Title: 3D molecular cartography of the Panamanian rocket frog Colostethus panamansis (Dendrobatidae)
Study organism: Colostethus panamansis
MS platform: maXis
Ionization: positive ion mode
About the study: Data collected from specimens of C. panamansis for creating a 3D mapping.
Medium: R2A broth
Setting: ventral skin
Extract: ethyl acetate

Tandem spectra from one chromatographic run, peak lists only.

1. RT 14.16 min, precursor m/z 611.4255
173.151 | 1 / 226.949 | 1 / 588.031 | 3 / 588.363 | 3 / 588.703 | 2 / 589.034 | 1 / 611.422 | 100

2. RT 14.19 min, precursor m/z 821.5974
216.922 | 1 / 226.952 | 1 / 821.595 | 100

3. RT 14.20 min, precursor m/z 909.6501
158.964 | 2 / 226.951 | 16 / 227.954 | 1 / 294.937 | 2 / 362.925 | 9 / 363.929 | 1 / 430.912 | 7 / 431.914 | 1 / 498.900 | 2 / 566.892 | 1 / 634.875 | 1 / 909.646 | 100

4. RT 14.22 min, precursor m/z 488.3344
133.086 | 2 / 158.961 | 2 / 177.112 | 4 / 178.114 | 1 / 188.104 | 2 / 216.923 | 5 / 217.106 | 1 / 221.141 | 2 / 226.952 | 4 / 333.177 | 2 / 391.193 | 2 / 421.238 | 3 / 437.225 | 2 / 444.355 | 13 / 445.352 | 3 / 446.348 | 2 / 463.248 | 2 / 481.263 | 5 / 482.261 | 2 / 485.370 | 2 / 486.369 | 2 / 488.332 | 100

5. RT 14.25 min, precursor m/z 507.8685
133.086 | 100 / 134.091 | 10 / 144.076 | 16 / 166.089 | 22 / 177.112 | 58 / 188.102 | 28 / 210.115 | 11 / 221.136 | 23 / 239.152 | 10 / 283.173 | 21 / 327.198 | 10 / 333.187 | 26 / 377.214 | 41 / 421.237 | 19 / 437.234 | 24 / 444.354 | 23 / 463.253 | 26 / 469.371 | 11 / 481.263 | 57 / 482.261 | 17 / 491.426 | 10 / 505.322 | 12

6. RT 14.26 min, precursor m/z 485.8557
98.925 | 17 / 122.063 | 19 / 133.087 | 100 / 177.111 | 60 / 178.121 | 22 / 216.926 | 27 / 217.105 | 31 / 221.137 | 42 / 242.841 | 17 / 255.061 | 17 / 283.172 | 30 / 333.185 | 35 / 377.209 | 41 / 421.233 | 37 / 422.246 | 17 / 437.240 | 49 / 440.217 | 18 / 444.346 | 43 / 481.263 | 99 / 482.262 | 17 / 483.379 | 18 / 483.416 | 27

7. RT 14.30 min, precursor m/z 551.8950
103.122 | 19 / 124.081 | 15 / 133.086 | 100 / 144.076 | 71 / 146.095 | 16 / 166.083 | 28 / 175.097 | 38 / 177.111 | 99 / 188.108 | 18 / 210.116 | 21 / 221.137 | 16 / 283.175 | 23 / 333.188 | 31 / 377.216 | 72 / 413.287 | 18 / 419.224 | 19 / 421.239 | 37 / 431.280 | 19 / 435.223 | 23 / 457.308 | 15 / 525.291 | 34 / 549.584 | 15

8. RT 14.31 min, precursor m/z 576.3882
133.085 | 9 / 144.078 | 2 / 166.090 | 3 / 177.111 | 9 / 178.118 | 2 / 188.112 | 2 / 210.118 | 4 / 276.154 | 2 / 283.174 | 3 / 309.206 | 2 / 349.186 | 3 / 377.211 | 2 / 413.369 | 2 / 414.297 | 2 / 421.246 | 2 / 422.237 | 2 / 507.276 | 2 / 569.321 | 3 / 573.359 | 2 / 573.678 | 3 / 574.355 | 2 / 576.384 | 100

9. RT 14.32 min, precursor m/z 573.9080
127.148 | 24 / 133.085 | 60 / 134.093 | 17 / 144.078 | 32 / 166.089 | 42 / 177.110 | 100 / 188.101 | 13 / 221.138 | 28 / 241.130 | 12 / 283.171 | 20 / 333.186 | 18 / 351.087 | 12 / 377.217 | 54 / 378.213 | 13 / 413.291 | 13 / 463.271 | 19 / 465.265 | 24 / 471.335 | 13 / 523.267 | 16 / 525.285 | 17 / 569.317 | 30

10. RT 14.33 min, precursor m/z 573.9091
102.069 | 12 / 103.123 | 21 / 117.096 | 13 / 131.068 | 15 / 133.086 | 100 / 144.078 | 40 / 166.090 | 11 / 177.112 | 42 / 188.102 | 14 / 210.115 | 27 / 221.134 | 28 / 265.161 | 12 / 283.173 | 26 / 289.160 | 16 / 333.192 | 21 / 341.337 | 13 / 377.217 | 24 / 421.248 | 21 / 471.331 | 19 / 487.320 | 14 / 525.291 | 17 / 569.305 | 30

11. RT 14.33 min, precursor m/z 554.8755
133.086 | 10 / 144.071 | 1 / 171.117 | 1 / 177.111 | 6 / 188.103 | 5 / 199.097 | 2 / 211.130 | 2 / 221.136 | 2 / 346.201 | 2 / 377.218 | 5 / 411.204 | 1 / 419.224 | 2 / 421.242 | 6 / 465.254 | 2 / 499.335 | 1 / 513.396 | 2 / 525.289 | 3 / 539.290 | 2 / 551.379 | 1 / 552.371 | 2 / 554.874 | 100

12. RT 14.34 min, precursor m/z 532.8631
133.088 | 10 / 144.078 | 5 / 166.104 | 2 / 177.112 | 7 / 188.110 | 2 / 283.177 | 5 / 331.179 | 3 / 333.178 | 3 / 373.136 | 2 / 375.181 | 3 / 377.216 | 15 / 381.695 | 2 / 399.303 | 2 / 465.286 | 4 / 471.332 | 4 / 477.180 | 2 / 491.269 | 2 / 525.295 | 8 / 525.487 | 2 / 530.343 | 3 / 531.159 | 3 / 532.858 | 100

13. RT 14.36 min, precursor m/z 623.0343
168.003 | 5 / 311.950 | 5 / 331.954 | 10 / 333.946 | 5 / 351.961 | 7 / 393.970 | 19 / 413.978 | 7 / 415.976 | 9 / 455.987 | 19 / 457.983 | 4 / 475.995 | 19 / 477.988 | 29 / 478.979 | 7 / 494.007 | 6 / 496.002 | 4 / 540.005 | 78 / 541.004 | 10 / 558.020 | 30 / 559.024 | 5 / 620.411 | 6 / 620.913 | 4 / 623.032 | 100

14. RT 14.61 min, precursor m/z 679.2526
137.060 | 4 / 151.898 | 5 / 170.996 | 4 / 178.998 | 5 / 211.088 | 5 / 243.097 | 4 / 333.018 | 5 / 337.105 | 36 / 338.109 | 6 / 344.077 | 5 / 365.135 | 100 / 366.143 | 13 / 373.123 | 5 / 397.121 | 4 / 427.412 | 4 / 459.947 | 5 / 497.726 | 6 / 521.968 | 5 / 555.299 | 4 / 591.707 | 5 / 616.878 | 5 / 622.033 | 8

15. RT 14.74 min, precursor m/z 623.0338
269.934 | 5 / 287.949 | 4 / 289.940 | 4 / 331.955 | 10 / 333.950 | 4 / 351.960 | 5 / 353.954 | 4 / 393.970 | 14 / 413.977 | 13 / 415.973 | 11 / 455.986 | 18 / 457.984 | 6 / 475.993 | 17 / 477.989 | 36 / 478.985 | 4 / 540.005 | 89 / 541.010 | 12 / 558.018 | 27 / 623.032 | 100

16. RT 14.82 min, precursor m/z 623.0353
125.990 | 4 / 287.948 | 5 / 289.944 | 6 / 291.938 | 4 / 331.952 | 9 / 351.962 | 7 / 353.957 | 5 / 393.970 | 19 / 413.977 | 13 / 415.973 | 13 / 455.988 | 19 / 457.983 | 8 / 475.991 | 21 / 477.989 | 36 / 478.990 | 6 / 540.006 | 86 / 541.009 | 11 / 558.016 | 27 / 559.019 | 4 / 623.032 | 100

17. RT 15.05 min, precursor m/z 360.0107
97.102 | 6 / 105.033 | 52 / 149.061 | 14 / 162.968 | 5 / 163.076 | 100 / 164.080 | 11 / 193.951 | 4 / 201.023 | 4 / 236.953 | 5 / 242.884 | 5 / 271.129 | 5 / 271.958 | 5 / 273.888 | 4 / 276.894 | 6 / 283.337 | 4 / 292.361 | 6 / 293.861 | 5 / 293.918 | 6 / 308.989 | 4 / 318.897 | 4 / 339.204 | 5 / 358.265 | 6

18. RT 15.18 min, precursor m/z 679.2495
299.056 | 5 / 335.904 | 6 / 337.101 | 67 / 338.105 | 15 / 345.169 | 6 / 365.133 | 100 / 366.138 | 23 / 367.145 | 8 / 391.089 | 4 / 397.039 | 4 / 477.998 | 5 / 485.057 | 5 / 512.293 | 4 / 515.968 | 4 / 521.814 | 6 / 530.729 | 4 / 558.896 | 5 / 583.040 | 5 / 588.770 | 6 / 601.848 | 4 / 622.034 | 11 / 625.688 | 5

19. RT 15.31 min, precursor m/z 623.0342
287.947 | 5 / 289.942 | 6 / 329.958 | 5 / 331.954 | 8 / 333.946 | 5 / 351.962 | 7 / 353.957 | 5 / 393.972 | 22 / 413.978 | 13 / 415.972 | 14 / 455.988 | 16 / 475.995 | 21 / 477.989 | 36 / 478.987 | 5 / 540.006 | 95 / 541.007 | 12 / 558.016 | 30 / 559.021 | 5 / 623.031 | 100

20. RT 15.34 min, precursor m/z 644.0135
149.060 | 6 / 175.033 | 7 / 181.051 | 8 / 246.941 | 6 / 307.896 | 6 / 337.104 | 6 / 365.138 | 6 / 398.049 | 8 / 399.078 | 7 / 440.740 | 6 / 457.968 | 6 / 466.364 | 11 / 502.318 | 7 / 512.952 | 6 / 514.215 | 6 / 518.553 | 6 / 519.979 | 6 / 582.008 | 6 / 602.028 | 16 / 626.189 | 6 / 637.975 | 7 / 644.015 | 100

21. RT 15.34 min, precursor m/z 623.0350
269.937 | 4 / 287.946 | 4 / 289.943 | 5 / 290.928 | 4 / 309.954 | 4 / 331.955 | 10 / 333.947 | 5 / 351.961 | 11 / 373.965 | 4 / 393.971 | 20 / 395.967 | 6 / 413.979 | 13 / 415.971 | 14 / 455.986 | 15 / 457.987 | 6 / 475.995 | 18 / 477.990 | 31 / 540.005 | 91 / 541.008 | 12 / 558.017 | 30 / 559.018 | 5 / 623.031 | 100

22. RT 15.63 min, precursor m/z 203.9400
105.035 | 20 / 140.957 | 5 / 149.911 | 13 / 150.953 | 6 / 152.910 | 9 / 158.006 | 5 / 162.916 | 5 / 164.951 | 7 / 167.917 | 22 / 168.924 | 16 / 177.925 | 5 / 184.959 | 9 / 185.928 | 30 / 186.931 | 6 / 188.930 | 5 / 194.118 | 7 / 199.047 | 7 / 202.125 | 7 / 203.939 | 100

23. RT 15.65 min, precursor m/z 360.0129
105.034 | 35 / 149.059 | 11 / 149.986 | 3 / 150.085 | 4 / 163.075 | 100 / 164.079 | 5 / 165.082 | 3 / 173.014 | 4 / 206.835 | 3 / 230.036 | 3 / 254.218 | 3 / 267.055 | 4 / 274.874 | 4 / 284.011 | 3 / 285.298 | 3 / 299.961 | 3 / 300.983 | 5 / 308.856 | 3 / 323.086 | 4 / 338.899 | 3 / 339.798 | 4 / 345.142 | 3

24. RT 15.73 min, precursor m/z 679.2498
99.970 | 5 / 293.878 | 4 / 313.796 | 6 / 337.104 | 14 / 338.106 | 8 / 342.909 | 4 / 365.134 | 100 / 366.142 | 17 / 368.138 | 5 / 385.890 | 4 / 411.966 | 6 / 428.073 | 4 / 450.898 | 4 / 472.821 | 7 / 482.659 | 5 / 485.897 | 4 / 526.815 | 5 / 563.938 | 4 / 572.731 | 4 / 579.048 | 4 / 611.985 | 4 / 622.021 | 4

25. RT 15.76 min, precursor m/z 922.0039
285.923 | 5 / 301.135 | 10 / 337.110 | 10 / 466.800 | 5 / 622.027 | 5 / 644.000 | 6 / 677.990 | 6 / 704.125 | 6 / 728.834 | 5 / 745.650 | 6 / 754.663 | 6 / 758.637 | 5 / 760.707 | 5 / 779.687 | 7 / 793.100 | 7 / 876.861 | 6 / 922.012 | 100

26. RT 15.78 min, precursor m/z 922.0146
132.990 | 5 / 175.038 | 5 / 301.082 | 7 / 301.139 | 11 / 302.144 | 6 / 305.921 | 6 / 334.946 | 5 / 337.090 | 6 / 365.133 | 5 / 427.081 | 6 / 483.902 | 6 / 501.816 | 5 / 502.861 | 5 / 622.040 | 18 / 644.014 | 5 / 689.703 | 5 / 698.626 | 6 / 725.534 | 5 / 744.120 | 5 / 808.584 | 6 / 883.837 | 5 / 922.011 | 100

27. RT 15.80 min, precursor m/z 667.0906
139.043 | 2 / 245.958 | 2 / 285.958 | 3 / 322.932 | 2 / 413.968 | 2 / 433.976 | 3 / 457.991 | 2 / 477.977 | 6 / 497.973 | 3 / 535.381 | 2 / 540.009 | 12 / 547.910 | 2 / 558.013 | 4 / 579.235 | 3 / 602.018 | 3 / 622.028 | 100 / 622.155 | 2 / 623.030 | 15 / 624.032 | 4 / 624.065 | 3 / 631.156 | 2

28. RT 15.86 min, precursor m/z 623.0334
125.994 | 4 / 289.943 | 5 / 329.957 | 3 / 331.954 | 8 / 351.962 | 8 / 353.955 | 4 / 373.963 | 4 / 393.971 | 19 / 395.966 | 4 / 411.982 | 4 / 413.978 | 10 / 415.974 | 14 / 455.987 | 16 / 457.986 | 5 / 475.994 | 17 / 477.989 | 34 / 478.991 | 5 / 540.006 | 87 / 541.007 | 9 / 558.018 | 29 / 559.021 | 5 / 623.032 | 100

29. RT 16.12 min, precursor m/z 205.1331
115.964 | 16 / 118.945 | 17 / 132.960 | 26 / 149.914 | 22 / 150.919 | 20 / 162.121 | 16 / 163.095 | 21 / 164.946 | 18 / 167.915 | 65 / 168.924 | 23 / 178.921 | 19 / 182.959 | 16 / 184.957 | 17 / 185.041 | 15 / 185.927 | 100 / 186.051 | 20 / 186.935 | 42 / 188.988 | 19 / 190.095 | 15 / 202.968 | 39

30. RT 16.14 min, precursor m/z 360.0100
100.970 | 4 / 105.034 | 38 / 106.039 | 4 / 113.058 | 4 / 113.990 | 3 / 120.082 | 4 / 163.074 | 100 / 164.077 | 17 / 212.958 | 3 / 223.122 | 4 / 232.087 | 4 / 270.884 | 4 / 274.849 | 3 / 276.343 | 3 / 277.928 | 3 / 297.998 | 4 / 305.977 | 4 / 325.986 | 3

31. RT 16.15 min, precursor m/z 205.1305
132.897 | 16 / 150.906 | 17 / 160.990 | 36 / 166.949 | 19 / 167.018 | 18 / 167.916 | 78 / 167.956 | 17 / 168.926 | 45 / 169.909 | 19 / 170.959 | 15 / 184.956 | 24 / 185.011 | 17 / 185.929 | 100 / 186.935 | 37 / 187.923 | 18 / 202.111 | 20 / 202.967 | 41

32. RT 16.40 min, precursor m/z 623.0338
269.938 | 5 / 289.943 | 7 / 290.927 | 5 / 311.948 | 4 / 329.957 | 4 / 331.954 | 12 / 333.950 | 4 / 351.960 | 8 / 353.958 | 4 / 373.964 | 5 / 393.972 | 19 / 395.967 | 5 / 413.976 | 12 / 415.973 | 15 / 455.987 | 20 / 457.981 | 7 / 475.993 | 21 / 477.990 | 36 / 540.006 | 87 / 541.008 | 12 / 558.019 | 30 / 623.032 | 100

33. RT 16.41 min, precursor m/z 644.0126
149.060 | 13 / 348.754 | 7 / 405.817 | 6 / 481.995 | 6 / 483.001 | 5 / 485.786 | 5 / 505.896 | 6 / 518.028 | 5 / 538.008 | 10 / 582.319 | 6 / 602.017 | 11 / 602.065 | 7 / 606.233 | 6 / 644.011 | 100

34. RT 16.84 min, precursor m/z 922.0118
299.978 | 5 / 338.206 | 5 / 341.827 | 5 / 550.833 | 6 / 622.036 | 8 / 644.005 | 6 / 785.624 | 5 / 788.777 | 6 / 791.011 | 5 / 815.707 | 5 / 864.537 | 5 / 922.007 | 100

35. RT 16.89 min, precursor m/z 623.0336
269.936 | 5 / 289.943 | 7 / 290.927 | 5 / 311.946 | 4 / 331.953 | 11 / 349.963 | 5 / 351.961 | 10 / 353.956 | 6 / 373.962 | 5 / 393.970 | 22 / 413.976 | 16 / 415.973 | 12 / 455.987 | 21 / 457.983 | 6 / 475.993 | 23 / 477.990 | 40 / 540.005 | 100 / 541.009 | 13 / 558.018 | 35 / 559.018 | 4 / 623.031 | 98

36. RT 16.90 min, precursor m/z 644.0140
123.951 | 9 / 149.063 | 10 / 167.999 | 6 / 385.919 | 5 / 386.066 | 5 / 457.768 | 5 / 523.726 | 5 / 602.013 | 14 / 644.010 | 100

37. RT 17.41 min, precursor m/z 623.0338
269.937 | 4 / 289.942 | 6 / 290.928 | 6 / 291.939 | 5 / 331.953 | 11 / 333.949 | 4 / 351.960 | 10 / 353.954 | 4 / 373.965 | 5 / 393.971 | 24 / 395.968 | 5 / 413.975 | 16 / 415.974 | 14 / 455.987 | 20 / 457.983 | 7 / 475.994 | 26 / 477.990 | 38 / 478.988 | 6 / 540.007 | 98 / 541.009 | 12 / 558.016 | 32 / 623.032 | 100

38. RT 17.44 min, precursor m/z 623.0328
269.936 | 6 / 287.947 | 4 / 289.943 | 8 / 290.928 | 5 / 331.953 | 13 / 333.947 | 5 / 351.961 | 8 / 353.957 | 5 / 373.965 | 5 / 393.970 | 24 / 395.967 | 5 / 413.976 | 16 / 415.972 | 15 / 455.987 | 20 / 457.984 | 7 / 475.995 | 24 / 477.988 | 37 / 540.006 | 97 / 541.010 | 14 / 558.017 | 33 / 559.018 | 5 / 623.032 | 100

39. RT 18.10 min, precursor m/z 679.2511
171.069 | 5 / 181.061 | 5 / 215.013 | 6 / 227.140 | 7 / 233.075 | 6 / 241.888 | 5 / 319.030 | 5 / 325.796 | 5 / 337.108 | 51 / 337.175 | 8 / 338.106 | 10 / 342.994 | 5 / 354.747 | 6 / 365.136 | 100 / 366.135 | 15 / 442.984 | 6 / 445.211 | 6 / 467.878 | 5 / 472.121 | 6 / 481.760 | 7 / 515.861 | 6 / 622.026 | 5

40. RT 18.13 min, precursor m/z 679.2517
149.067 | 6 / 151.071 | 6 / 243.106 | 8 / 263.123 | 5 / 272.136 | 6 / 307.952 | 7 / 311.881 | 5 / 329.891 | 6 / 337.106 | 78 / 338.103 | 6 / 339.118 | 10 / 340.113 | 5 / 365.137 | 100 / 366.142 | 17 / 403.800 | 6 / 508.041 | 5 / 544.929 | 6 / 561.132 | 6 / 614.979 | 5 / 622.011 | 6 / 632.972 | 5 / 646.838 | 8

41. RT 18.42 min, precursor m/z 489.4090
123.043 | 6 / 140.066 | 6 / 149.060 | 5 / 155.095 | 6 / 189.052 | 6 / 195.091 | 7 / 213.083 | 5 / 245.151 | 5 / 245.941 | 5 / 250.995 | 6 / 261.263 | 7 / 277.148 | 6 / 325.926 | 5 / 327.841 | 5 / 406.225 | 6 / 442.276 | 5 / 444.350 | 100 / 445.352 | 31 / 446.352 | 22 / 453.191 | 5 / 463.240 | 5 / 489.409 | 53

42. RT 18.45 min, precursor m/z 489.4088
100.073 | 9 / 107.967 | 7 / 189.122 | 7 / 211.207 | 6 / 217.035 | 6 / 226.014 | 6 / 270.950 | 6 / 271.004 | 5 / 271.100 | 5 / 287.126 | 6 / 307.067 | 5 / 338.187 | 6 / 370.289 | 5 / 399.753 | 6 / 444.350 | 100 / 445.352 | 26 / 446.271 | 5 / 446.347 | 8 / 447.340 | 6 / 448.367 | 8 / 469.357 | 7 / 489.409 | 47

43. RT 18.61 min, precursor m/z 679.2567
139.077 | 4 / 171.080 | 5 / 175.099 | 4 / 179.100 | 5 / 189.008 | 4 / 232.015 | 4 / 237.102 | 4 / 243.102 | 7 / 243.127 | 5 / 274.954 | 4 / 311.147 | 4 / 324.143 | 4 / 331.173 | 5 / 337.104 | 68 / 338.101 | 7 / 363.119 | 4 / 365.133 | 100 / 366.140 | 22 / 367.145 | 9 / 402.754 | 4 / 490.084 | 4 / 584.011 | 5

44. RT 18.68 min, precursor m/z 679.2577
181.093 | 9 / 184.068 | 14 / 242.848 | 6 / 261.125 | 6 / 261.238 | 6 / 279.164 | 6 / 333.183 | 6 / 337.105 | 66 / 338.114 | 16 / 365.035 | 6 / 365.070 | 6 / 365.135 | 100 / 366.142 | 47 / 375.168 | 5 / 385.219 | 7 / 413.182 | 7 / 436.115 | 6 / 477.170 | 6 / 506.137 | 6 / 517.121 | 7 / 595.059 | 6 / 666.672 | 6

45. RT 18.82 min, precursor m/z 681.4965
123.041 | 5 / 126.066 | 6 / 133.085 | 43 / 165.008 | 5 / 177.111 | 16 / 184.073 | 5 / 201.024 | 5 / 210.119 | 6 / 211.242 | 5 / 221.137 | 15 / 223.197 | 6 / 233.143 | 6 / 254.152 | 6 / 337.111 | 49 / 339.327 | 5 / 341.349 | 7 / 353.206 | 6 / 365.135 | 100 / 366.066 | 6 / 366.141 | 31 / 482.374 | 7 / 675.943 | 5

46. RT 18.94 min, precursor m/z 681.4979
102.067 | 15 / 131.072 | 10 / 133.086 | 86 / 146.093 | 14 / 177.112 | 100 / 188.108 | 8 / 210.117 | 11 / 221.138 | 39 / 232.124 | 8 / 243.152 | 11 / 253.283 | 10 / 283.173 | 24 / 327.201 | 25 / 333.186 | 14 / 337.103 | 31 / 338.113 | 11 / 341.339 | 13 / 365.136 | 79 / 366.138 | 14 / 371.221 | 9 / 377.218 | 18 / 385.371 | 16

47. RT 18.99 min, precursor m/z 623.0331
125.991 | 5 / 246.918 | 4 / 269.938 | 5 / 289.942 | 5 / 290.930 | 5 / 309.950 | 4 / 331.954 | 10 / 333.952 | 4 / 351.958 | 7 / 373.957 | 3 / 393.973 | 20 / 413.978 | 15 / 415.971 | 11 / 455.990 | 12 / 457.987 | 5 / 475.993 | 24 / 477.991 | 27 / 478.988 | 4 / 540.006 | 81 / 541.009 | 11 / 558.018 | 24 / 623.032 | 100

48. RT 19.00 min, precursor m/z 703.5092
117.093 | 13 / 131.072 | 17 / 133.086 | 100 / 134.087 | 10 / 144.080 | 13 / 155.096 | 14 / 166.088 | 10 / 175.096 | 14 / 177.114 | 75 / 178.117 | 12 / 188.102 | 25 / 199.126 | 9 / 221.136 | 50 / 253.284 | 9 / 265.169 | 10 / 309.194 | 13 / 341.344 | 12 / 353.215 | 9 / 365.132 | 10 / 385.368 | 14 / 657.377 | 8 / 701.393 | 10

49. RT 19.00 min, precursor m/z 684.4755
102.065 | 12 / 133.086 | 100 / 144.079 | 14 / 155.102 | 13 / 166.092 | 20 / 175.097 | 14 / 177.111 | 94 / 188.101 | 14 / 199.091 | 9 / 221.139 | 45 / 283.174 | 14 / 327.204 | 12 / 333.190 | 12 / 341.340 | 10 / 353.213 | 9 / 371.240 | 9 / 377.220 | 10 / 413.287 | 9 / 443.299 | 9 / 681.270 | 13 / 682.288 | 15 / 684.469 | 12

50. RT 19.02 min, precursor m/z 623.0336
269.934 | 4 / 331.952 | 9 / 333.945 | 6 / 351.966 | 5 / 391.971 | 5 / 393.971 | 22 / 411.982 | 4 / 413.975 | 10 / 415.973 | 11 / 427.358 | 5 / 455.986 | 19 / 457.982 | 8 / 475.993 | 14 / 477.989 | 33 / 478.987 | 4 / 540.007 | 85 / 541.010 | 11 / 558.017 | 27 / 559.016 | 4 / 621.418 | 7 / 623.032 | 100

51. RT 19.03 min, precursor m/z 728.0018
117.090 | 25 / 133.085 | 44 / 166.090 | 31 / 175.099 | 20 / 177.114 | 100 / 188.102 | 26 / 199.124 | 14 / 221.141 | 34 / 262.255 | 40 / 265.162 | 20 / 297.311 | 10 / 311.294 | 17 / 341.342 | 10 / 371.233 | 18 / 377.220 | 14 / 415.256 | 12 / 528.514 | 13 / 546.531 | 22 / 708.572 | 14 / 709.577 | 17 / 725.514 | 16 / 728.004 | 36

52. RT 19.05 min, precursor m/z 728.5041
117.091 | 20 / 133.087 | 92 / 144.077 | 32 / 166.092 | 12 / 175.098 | 17 / 177.111 | 100 / 188.103 | 20 / 210.114 | 21 / 221.144 | 18 / 243.153 | 11 / 262.253 | 45 / 283.174 | 18 / 333.184 | 10 / 341.341 | 10 / 342.336 | 10 / 377.212 | 11 / 421.244 | 11 / 546.521 | 11 / 708.570 | 10 / 709.583 | 9 / 726.017 | 10 / 728.508 | 23

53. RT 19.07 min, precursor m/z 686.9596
123.043 | 7 / 131.070 | 5 / 133.086 | 17 / 144.079 | 6 / 166.090 | 13 / 177.112 | 12 / 178.113 | 5 / 199.091 | 5 / 199.128 | 4 / 221.134 | 10 / 253.286 | 5 / 283.176 | 13 / 327.205 | 6 / 337.100 | 9 / 419.221 | 5 / 421.243 | 7 / 505.350 | 6 / 557.402 | 5 / 629.337 | 10 / 675.465 | 7 / 683.965 | 5 / 686.950 | 100

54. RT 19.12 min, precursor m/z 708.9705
133.085 | 23 / 144.079 | 8 / 166.092 | 17 / 175.092 | 6 / 177.112 | 15 / 188.100 | 7 / 210.116 | 9 / 221.140 | 9 / 232.132 | 6 / 283.175 | 4 / 327.210 | 4 / 337.111 | 5 / 365.137 | 6 / 366.145 | 5 / 377.216 | 9 / 421.238 | 4 / 528.427 | 6 / 657.360 | 5 / 697.468 | 6 / 706.017 | 5 / 706.474 | 7 / 708.965 | 100

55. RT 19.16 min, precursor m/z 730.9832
133.086 | 22 / 144.077 | 8 / 166.090 | 12 / 177.112 | 25 / 188.106 | 7 / 210.118 | 9 / 221.139 | 8 / 265.165 | 4 / 276.154 | 4 / 283.175 | 4 / 333.188 | 4 / 336.258 | 4 / 375.197 | 4 / 377.210 | 7 / 419.224 | 4 / 421.242 | 4 / 595.340 | 3 / 719.487 | 6 / 727.998 | 18 / 728.501 | 10 / 728.998 | 10 / 730.976 | 100

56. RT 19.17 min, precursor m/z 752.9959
133.087 | 20 / 144.076 | 10 / 166.088 | 7 / 177.110 | 26 / 178.120 | 4 / 188.103 | 16 / 210.116 | 7 / 232.128 | 8 / 283.177 | 6 / 314.241 | 5 / 327.197 | 7 / 333.187 | 6 / 337.105 | 6 / 377.212 | 8 / 380.275 | 4 / 421.236 | 8 / 421.268 | 4 / 745.413 | 4 / 750.012 | 15 / 750.515 | 14 / 751.022 | 8 / 752.993 | 100

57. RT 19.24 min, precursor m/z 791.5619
111.118 | 7 / 117.091 | 19 / 133.087 | 100 / 134.088 | 9 / 144.078 | 9 / 155.100 | 9 / 166.092 | 12 / 177.112 | 56 / 183.211 | 8 / 199.126 | 19 / 210.118 | 23 / 221.137 | 23 / 243.149 | 12 / 265.168 | 10 / 283.177 | 8 / 327.200 | 7 / 337.103 | 10 / 341.337 | 13 / 365.135 | 9 / 385.368 | 17 / 507.271 | 8 / 791.557 | 22

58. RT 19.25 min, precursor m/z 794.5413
117.094 | 19 / 133.086 | 100 / 135.100 | 15 / 144.077 | 16 / 161.116 | 14 / 166.086 | 17 / 175.094 | 20 / 177.109 | 63 / 183.209 | 16 / 188.104 | 52 / 199.129 | 14 / 221.136 | 18 / 243.151 | 15 / 252.170 | 15 / 283.172 | 19 / 377.215 | 19 / 385.365 | 19 / 397.241 | 16 / 791.533 | 18 / 791.591 | 17 / 792.068 | 16 / 794.540 | 48

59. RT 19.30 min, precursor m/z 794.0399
117.091 | 9 / 133.085 | 95 / 144.077 | 18 / 161.118 | 8 / 166.090 | 19 / 175.095 | 10 / 177.112 | 100 / 188.103 | 22 / 199.127 | 17 / 210.116 | 15 / 221.135 | 27 / 222.141 | 11 / 232.130 | 11 / 283.177 | 12 / 327.203 | 9 / 333.190 | 9 / 341.341 | 23 / 342.352 | 9 / 421.239 | 14 / 791.568 | 25 / 792.061 | 20 / 794.038 | 40

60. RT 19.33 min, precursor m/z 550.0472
102.069 | 19 / 133.088 | 100 / 144.075 | 15 / 166.088 | 19 / 177.114 | 96 / 178.117 | 12 / 188.105 | 18 / 221.140 | 24 / 275.150 | 14 / 283.174 | 23 / 309.189 | 22 / 333.186 | 30 / 377.213 | 25 / 378.218 | 15 / 421.244 | 17 / 457.316 | 19 / 466.267 | 12 / 481.260 | 15 / 499.368 | 14 / 525.290 | 28

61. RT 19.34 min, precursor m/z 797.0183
133.085 | 22 / 134.087 | 6 / 144.077 | 9 / 166.088 | 9 / 175.095 | 9 / 177.111 | 19 / 188.105 | 12 / 210.118 | 6 / 221.136 | 10 / 232.127 | 9 / 254.140 | 12 / 283.176 | 9 / 333.185 | 8 / 336.262 | 4 / 341.337 | 7 / 377.221 | 5 / 786.031 | 6 / 794.038 | 19 / 794.539 | 28 / 795.042 | 8 / 795.333 | 9 / 797.017 | 100

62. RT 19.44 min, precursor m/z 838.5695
133.085 | 82 / 144.078 | 25 / 161.119 | 17 / 166.090 | 36 / 173.152 | 27 / 175.094 | 25 / 177.112 | 100 / 188.106 | 42 / 199.126 | 22 / 210.116 | 42 / 221.139 | 37 / 232.127 | 19 / 243.156 | 20 / 253.287 | 25 / 283.175 | 24 / 297.309 | 17 / 341.344 | 28 / 421.241 | 24 / 835.584 | 45 / 836.088 | 39 / 836.602 | 23 / 838.562 | 74

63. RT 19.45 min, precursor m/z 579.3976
131.071 | 14 / 133.085 | 100 / 134.089 | 14 / 144.079 | 36 / 166.091 | 23 / 177.112 | 72 / 188.105 | 16 / 195.127 | 16 / 210.116 | 31 / 221.142 | 18 / 283.177 | 32 / 287.148 | 13 / 316.185 | 11 / 327.207 | 12 / 333.182 | 13 / 365.131 | 14 / 375.203 | 26 / 377.212 | 29 / 421.240 | 25 / 463.251 | 13 / 471.322 | 16 / 487.330 | 13
